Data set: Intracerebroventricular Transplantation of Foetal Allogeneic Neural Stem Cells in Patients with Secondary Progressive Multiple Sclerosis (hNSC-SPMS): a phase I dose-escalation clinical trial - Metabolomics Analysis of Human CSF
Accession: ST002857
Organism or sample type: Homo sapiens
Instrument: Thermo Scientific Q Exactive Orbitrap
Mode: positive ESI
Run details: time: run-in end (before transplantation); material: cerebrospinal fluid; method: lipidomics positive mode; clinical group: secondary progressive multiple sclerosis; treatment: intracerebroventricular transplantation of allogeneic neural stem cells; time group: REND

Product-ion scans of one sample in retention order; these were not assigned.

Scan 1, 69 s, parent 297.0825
strong (>30%): 281.0511 283.0304
medium (5-30%): 73.0476 91.0580 225.0428 266.9987
weak (<5%): 53.0263 73.0441 93.0368 251.0055 256.2631 265.0215 281.0799

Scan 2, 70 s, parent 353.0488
strong (>30%): 63.5443 64.7116 116.5739 119.8414 144.9774 225.5587

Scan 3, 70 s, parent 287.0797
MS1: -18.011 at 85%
strong (>30%): 227.0217 227.0411 229.0015
medium (5-30%): 83.9481 207.1510 229.0381 245.0348 247.0124

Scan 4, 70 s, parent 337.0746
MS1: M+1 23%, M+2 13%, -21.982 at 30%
strong (>30%): 337.0749
weak (<5%): 87.5661 330.8688

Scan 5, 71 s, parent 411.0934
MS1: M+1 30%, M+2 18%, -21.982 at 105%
strong (>30%): 411.0938
weak (<5%): 396.0709

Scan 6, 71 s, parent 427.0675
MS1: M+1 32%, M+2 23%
strong (>30%): 57.1350 57.4294 64.1715 69.4189 95.5604 107.7924 108.0842 158.2344 168.3902 176.2859 183.0181 187.3290

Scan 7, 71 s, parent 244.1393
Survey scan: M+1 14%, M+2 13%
strong (>30%): 119.0192 137.0295 142.0349 160.0455 161.0659 179.0764
medium (5-30%): 101.0090 184.0813
weak (<5%): 143.0563 219.7871

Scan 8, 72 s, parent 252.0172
strong (>30%): 167.0556 168.0557 229.0014 247.0115
medium (5-30%): 149.0451 150.0460 209.1006 210.1030 229.0195 230.9994
weak (<5%): 65.9755 164.1589 244.9461

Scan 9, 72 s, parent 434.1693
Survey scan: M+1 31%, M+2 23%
strong (>30%): 62.9826 91.0583 223.0641 415.7162

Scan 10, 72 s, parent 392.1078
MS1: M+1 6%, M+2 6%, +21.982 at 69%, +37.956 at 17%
strong (>30%): 91.0580 167.0557 224.0649 225.0622 226.0426 226.0625 227.0409 228.0415 300.0637 301.0602 302.0598
medium (5-30%): 71.0057 73.0476 92.0619 126.8832 132.8534 138.8445 149.0233 168.0557 169.0517 178.0163 223.0631 225.0422 279.8417

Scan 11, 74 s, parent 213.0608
strong (>30%): 171.0144 171.0315
medium (5-30%): 54.7863 59.4668 62.6659 111.8254 129.4703 146.3937

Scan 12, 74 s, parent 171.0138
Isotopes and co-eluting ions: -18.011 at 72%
strong (>30%): 72.0451 89.0714 123.9619 126.0915
medium (5-30%): 85.9512

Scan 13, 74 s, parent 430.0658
strong (>30%): 55.9533 136.1490 137.8741 215.1669 219.9331 360.0302

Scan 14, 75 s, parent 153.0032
strong (>30%): 67.0549 77.0595 108.0813

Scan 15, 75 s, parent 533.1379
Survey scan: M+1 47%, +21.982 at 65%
strong (>30%): 209.6653 239.9089 266.7937 340.5779 354.5487 356.4488

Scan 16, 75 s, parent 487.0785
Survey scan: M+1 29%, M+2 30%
strong (>30%): 61.9400 100.1198 134.0829 143.1201 213.0088 249.0726 427.0573

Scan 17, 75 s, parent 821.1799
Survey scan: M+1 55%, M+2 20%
strong (>30%): 66.5066 87.7901 96.5437 98.4251 132.2208 178.3280 503.3644 563.3248

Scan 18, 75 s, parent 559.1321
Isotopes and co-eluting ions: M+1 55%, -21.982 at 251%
strong (>30%): 56.2385 60.2783 79.9796 109.5718 163.8424 185.6847

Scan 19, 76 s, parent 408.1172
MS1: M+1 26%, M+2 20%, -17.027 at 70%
strong (>30%): 91.0580 359.0288
medium (5-30%): 73.0474 109.9123 220.7731 221.9694 342.9966 344.9755

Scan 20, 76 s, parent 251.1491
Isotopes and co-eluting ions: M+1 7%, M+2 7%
strong (>30%): 167.0554
medium (5-30%): 149.0449 209.1024
weak (<5%): 133.0651 135.0807 168.1483 169.0347 228.0218 230.0018

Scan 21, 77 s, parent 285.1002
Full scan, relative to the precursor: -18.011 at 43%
strong (>30%): 225.0426 225.0618 227.0401
medium (5-30%): 226.0431 227.0211 229.0011 229.0199
weak (<5%): 96.0510 195.7857 261.0313 276.1686

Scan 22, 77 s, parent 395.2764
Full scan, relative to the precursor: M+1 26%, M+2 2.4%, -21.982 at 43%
strong (>30%): 395.2770
medium (5-30%): 66.0683 220.1300 333.8244

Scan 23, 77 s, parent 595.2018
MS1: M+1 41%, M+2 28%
strong (>30%): 59.0612 110.0335 126.1021 534.6747 547.1792

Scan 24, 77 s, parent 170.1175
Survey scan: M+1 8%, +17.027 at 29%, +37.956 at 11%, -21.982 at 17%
strong (>30%): 126.0915 170.1175

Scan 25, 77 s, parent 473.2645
strong (>30%): 59.0612 75.0441 131.0367 265.3171 275.7327 371.8468 415.0584

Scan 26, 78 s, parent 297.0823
strong (>30%): 283.0303
medium (5-30%): 73.0474 91.0580 225.0423 265.0217 266.9995 281.0508
weak (<5%): 73.0437 86.0581 86.9012 105.9403 126.0964 227.0237 229.0023 293.2379

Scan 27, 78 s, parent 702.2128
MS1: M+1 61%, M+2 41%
strong (>30%): 58.9141 88.0107 91.0575 176.9569 255.2820 270.8997

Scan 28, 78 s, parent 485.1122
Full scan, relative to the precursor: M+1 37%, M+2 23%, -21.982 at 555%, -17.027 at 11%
strong (>30%): 61.9563 143.1666 167.1728 263.9617 485.1142

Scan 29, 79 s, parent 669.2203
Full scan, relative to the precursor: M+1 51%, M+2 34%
strong (>30%): 59.0612 65.0097 110.9765 487.0207 580.9849 604.3907

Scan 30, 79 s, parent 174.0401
strong (>30%): 55.4563 72.0561 116.1071 137.5886
